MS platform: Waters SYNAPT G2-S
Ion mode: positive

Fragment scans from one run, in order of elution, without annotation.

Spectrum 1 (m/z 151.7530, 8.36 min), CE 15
- above 30% of base peak: 115.054

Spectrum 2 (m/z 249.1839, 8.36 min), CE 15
- above 30% of base peak: 121.073	140.143	148.112	166.078	182.075	199.039	208.948

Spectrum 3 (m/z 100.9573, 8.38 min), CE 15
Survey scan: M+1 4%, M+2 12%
- above 30% of base peak: 101.309

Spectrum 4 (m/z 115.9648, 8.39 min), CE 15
- above 30% of base peak: 105.901	112.181

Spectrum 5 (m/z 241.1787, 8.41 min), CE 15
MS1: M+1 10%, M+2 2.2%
- above 30% of base peak: 109.101	154.965	159.089	170.120	174.117	176.105	195.086	196.107	198.105	201.124	207.091

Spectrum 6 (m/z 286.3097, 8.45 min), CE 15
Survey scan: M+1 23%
- above 30% of base peak: 124.917	175.864	190.119	226.162	252.174	279.273	286.311
- 5-30%: 148.108	157.945	176.109	177.861	179.872	218.107	228.116	247.103

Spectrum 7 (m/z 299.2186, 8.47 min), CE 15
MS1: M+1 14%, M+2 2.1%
- above 30% of base peak: 117.069	145.880	156.869	161.085	174.856	182.231	185.890	199.089	214.080	216.890	228.943	258.136	259.091

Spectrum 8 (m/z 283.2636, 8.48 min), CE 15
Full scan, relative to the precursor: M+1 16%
- above 30% of base peak: 106.068	115.966	134.097	135.101	164.146	182.083	192.876	200.200	210.125	213.131	215.887	233.898	240.234	245.877	255.776

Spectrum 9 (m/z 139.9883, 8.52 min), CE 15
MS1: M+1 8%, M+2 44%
- above 30% of base peak: 112.951	113.039	114.988	118.012	124.061
- 5-30%: 100.934	101.051	102.851	102.885	109.855	126.068	128.056	131.082

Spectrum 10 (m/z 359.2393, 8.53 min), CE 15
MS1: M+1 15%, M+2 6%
- above 30% of base peak: 359.243
- 5-30%: 135.118	144.928	178.877	184.894	185.196	222.016	235.090	272.287	280.890	282.742	284.806	356.361
- below 5%: 127.115	139.075	252.884

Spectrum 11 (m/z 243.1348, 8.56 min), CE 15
- above 30% of base peak: 131.077	158.072	162.919	163.095	188.078

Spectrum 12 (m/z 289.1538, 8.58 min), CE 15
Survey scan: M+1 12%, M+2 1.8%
- above 30% of base peak: 101.969	105.956	106.897	113.901	118.904	126.076	126.144	168.053	189.242	192.985	206.088	223.870	230.799	231.740	233.955	238.089	239.910	247.015	256.237	265.862	270.228	273.135	274.194
- 5-30%: 103.998	209.134	223.039	247.069	281.197
